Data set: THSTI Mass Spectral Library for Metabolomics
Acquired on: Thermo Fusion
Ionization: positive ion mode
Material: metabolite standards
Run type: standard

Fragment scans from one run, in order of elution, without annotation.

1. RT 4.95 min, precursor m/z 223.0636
185.6057=10.7
173.5265=100.0
173.5171=40.1
67.7917=10.1
61.2887=10.2
51.4524=11.0
50.7218=9.3

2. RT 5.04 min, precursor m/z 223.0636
209.0129=100.0
98.8555=68.4
92.1205=80.0
85.8961=67.6
68.9452=80.1
61.0497=75.5

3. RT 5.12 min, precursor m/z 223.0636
209.0134=100.0
186.9402=32.6
60.9908=23.4
52.9010=23.2

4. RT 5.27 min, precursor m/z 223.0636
206.3524=45.7
173.5273=90.0
173.5189=100.0
155.9305=42.0
131.6912=44.1
131.6043=42.6
127.2597=42.7
89.6988=40.1
79.3243=40.3
76.2427=44.9
68.1069=39.2
67.7085=42.2
63.2763=42.9
61.9181=38.8
57.6824=41.0
52.7098=40.1
51.4488=42.8
50.4032=40.1

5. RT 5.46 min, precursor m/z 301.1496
217.0931=1.1
204.0783=5.0
203.0766=100.0
186.0672=2.5
185.0660=81.9
175.0818=9.4
167.0552=1.4
157.0713=7.4
137.8693=1.1
105.0034=4.2
86.9927=1.1

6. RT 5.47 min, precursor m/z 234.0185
219.0541=9.8
201.0436=10.6
191.0593=8.7
174.0531=1.8
173.0487=29.3
155.0381=13.5
120.9816=1.3
102.9712=10.5
84.9600=100.0

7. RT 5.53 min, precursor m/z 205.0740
183.1808=52.6
173.1493=58.7
159.9744=57.9
146.0611=77.7
127.0287=55.9
114.9723=100.0
65.8981=57.3
62.0539=62.3
57.9136=55.9

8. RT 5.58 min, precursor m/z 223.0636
209.0124=100.0
141.9849=81.4
107.0599=85.2
59.0410=84.5

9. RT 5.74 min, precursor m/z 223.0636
221.5185=20.5
216.5790=20.0
185.4415=22.8
173.5268=100.0
173.5176=52.2
168.6092=20.9
153.8513=23.3
132.6526=19.8
127.8104=23.7
88.9130=20.5
64.5458=24.1
61.2931=21.3
57.4534=18.6
50.8406=22.1

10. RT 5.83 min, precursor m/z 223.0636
209.0133=92.2
198.0296=65.7
186.0399=100.0
152.0879=75.4
136.1716=78.3

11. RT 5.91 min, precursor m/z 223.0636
209.0131=83.2
98.9602=79.5
87.9771=82.7
84.9605=100.0
65.0403=72.6

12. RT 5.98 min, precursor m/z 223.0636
127.8755=90.6
94.1178=84.6
93.0096=93.1
83.9885=90.9
55.0811=100.0

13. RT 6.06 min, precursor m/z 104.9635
102.9151=3.7
96.9960=17.2
95.0500=5.2
95.0168=21.1
93.0374=14.3
91.0582=100.0
81.0010=18.5

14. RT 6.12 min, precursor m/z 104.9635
96.9961=23.9
95.9743=2.7
95.0497=5.4
95.0168=20.3
93.0375=14.4
91.0576=100.0
90.9484=3.9
84.0326=3.0
81.0010=16.6
78.9851=3.5
74.9914=3.3

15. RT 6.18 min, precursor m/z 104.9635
98.0944=3.1
96.9961=18.5
95.0499=7.9
95.0168=19.7
93.0372=6.3
91.0577=100.0
89.9612=3.5
81.0009=5.8
71.0325=3.4

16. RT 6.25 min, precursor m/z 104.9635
103.0551=4.3
96.9960=15.1
95.0499=5.7
95.0167=20.5
93.0373=8.4
91.0582=100.0
81.0010=14.9
66.9235=4.0

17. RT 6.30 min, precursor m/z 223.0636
97.0740=90.5
92.0258=85.2
88.9340=86.4
84.9603=100.0
60.0011=82.8

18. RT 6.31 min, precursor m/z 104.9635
103.0547=3.7
96.9962=21.2
95.0168=27.8
93.0373=10.2
91.0582=100.0
90.9483=5.9
88.0477=3.3
81.0010=17.5
79.0216=4.7
51.9200=3.8

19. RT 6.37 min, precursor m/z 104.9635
96.9960=17.7
95.0499=7.0
95.0167=19.5
93.0373=12.5
91.0582=100.0
81.0010=20.1
50.9079=3.5

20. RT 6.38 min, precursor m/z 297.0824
283.0327=28.4
255.7917=6.0
186.6613=7.2
173.5217=100.0
121.0133=5.7
84.5241=5.8
77.7413=5.2
73.7371=5.9
72.7909=6.8
70.4294=5.7
54.8681=6.6
54.4031=5.2
51.5069=5.4

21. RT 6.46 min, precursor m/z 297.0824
283.0326=100.0
267.0011=50.3
226.0667=23.5
175.9706=24.0
130.8617=25.9
118.0114=25.9

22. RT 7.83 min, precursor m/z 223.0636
207.0207=89.1
83.9675=96.8
77.9242=83.4
57.0371=100.0

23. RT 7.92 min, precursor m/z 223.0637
155.1858=92.2
114.8612=100.0
94.0575=96.9
86.0347=85.2
75.0790=88.1
61.9285=79.4
53.9066=81.7

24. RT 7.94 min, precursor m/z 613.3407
613.3413=100.0
389.3971=4.1
388.4749=3.8
351.8398=3.8
341.9285=4.1
282.9638=4.2
245.1651=3.6
168.0633=4.4
148.1109=3.7
122.9291=3.7
105.0937=3.7
66.9696=3.6
55.0594=3.5

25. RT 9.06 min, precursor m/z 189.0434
156.8953=5.5
129.1366=5.5
84.9600=100.0
56.9915=6.2

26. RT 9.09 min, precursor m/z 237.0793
223.0656=100.0
214.1109=17.8
199.1249=19.0
98.8582=17.6
91.0583=21.5

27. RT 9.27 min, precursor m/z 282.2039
251.1830=3.1
250.1780=100.0
242.9862=2.2
211.1364=2.8
208.1025=1.7
181.0590=2.3
164.8745=1.9
161.9609=2.0
134.0975=12.6
114.9621=2.2
56.0600=1.9
56.0582=1.8

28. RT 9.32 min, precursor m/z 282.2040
250.1781=100.0
211.1374=4.7
141.9350=3.6
134.0966=26.9

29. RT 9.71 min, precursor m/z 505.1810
438.1974=11.5
437.1939=100.0
437.1609=2.4
376.3201=1.6
321.9218=1.2
227.2732=1.0
209.9757=1.2
94.9436=1.0
90.9772=1.0
82.0611=1.1
60.8940=1.2

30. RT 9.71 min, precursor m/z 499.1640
471.1730=29.0
453.1572=53.5
365.0946=25.1
319.0865=7.4
295.0880=28.1
277.0742=45.8
265.0772=10.3
259.0645=49.8
251.0596=52.0
235.0652=10.7
233.0507=31.0
233.0392=5.6
226.9534=6.5
203.0245=24.2
200.8010=5.8
185.0125=98.9
175.0286=15.5
161.0123=100.0
158.9644=46.2
157.9138=4.7
157.0184=25.9
147.1701=5.9
143.0017=84.9
134.9977=33.9
131.0028=8.0
116.9869=33.7
98.9762=9.2
92.9039=4.6
90.9769=69.3
88.9585=5.5
75.9549=5.3
67.1007=4.7

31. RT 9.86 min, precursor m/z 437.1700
303.1207=100.0
124.1357=5.0
90.9769=11.2

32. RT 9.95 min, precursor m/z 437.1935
437.1979=100.0
303.1234=13.2
90.9775=4.0
88.0592=2.6

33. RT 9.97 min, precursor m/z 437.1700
437.1731=100.0
399.4483=4.4
337.2949=4.1
323.1613=6.2
303.1214=5.7
152.9978=4.1
90.9771=7.4

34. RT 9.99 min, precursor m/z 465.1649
465.1652=100.0
373.0580=4.4
213.0235=3.3
146.0299=4.0
90.9771=5.2
51.0322=3.3

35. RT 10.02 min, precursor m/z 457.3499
457.3500=100.0
397.3290=3.0
354.3223=2.9
309.1990=3.3
296.8867=3.0
216.7980=3.6
121.1037=3.1
87.9069=2.9

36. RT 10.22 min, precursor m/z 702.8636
647.2061=5.1
633.9394=5.5
511.4036=5.0
447.9897=4.5
385.0594=7.6
353.3370=5.3
288.9239=10.3
284.9611=4.8
226.9516=100.0
220.9357=8.8
173.8262=6.3
158.9642=48.3
143.0038=5.2
90.9770=43.9
81.0234=4.6
75.0557=5.5
66.9549=4.5
58.0857=4.8

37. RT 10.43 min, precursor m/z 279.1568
232.9301=11.4
219.0571=76.2
214.9193=4.2
204.9351=14.1
201.0480=17.4
186.9242=11.7
176.9390=20.2
158.9281=23.7
149.0235=100.0
97.8749=2.9
84.9600=33.2
80.9486=14.6
80.9462=2.9

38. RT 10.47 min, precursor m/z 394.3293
385.0534=100.0
93.9617=93.0
68.0592=94.4

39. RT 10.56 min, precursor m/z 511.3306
502.6960=1.7
492.5554=1.6
384.3119=1.8
379.0633=1.7
361.1905=9.5
357.1951=2.7
344.1831=3.8
343.1796=80.9
342.3174=1.5
327.9049=1.7
325.1689=22.5
235.0490=2.1
221.0334=29.9
220.9346=2.5
217.0385=7.7
203.0229=100.0
198.9771=1.6
185.0125=31.7
90.9769=14.0

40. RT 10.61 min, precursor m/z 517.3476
450.3665=8.0
449.3605=100.0
311.0475=4.1
309.2062=5.3
305.1330=3.9
223.9683=3.9
173.8212=3.8
158.9651=7.5
124.9584=4.0
98.9661=4.7
90.9774=19.6
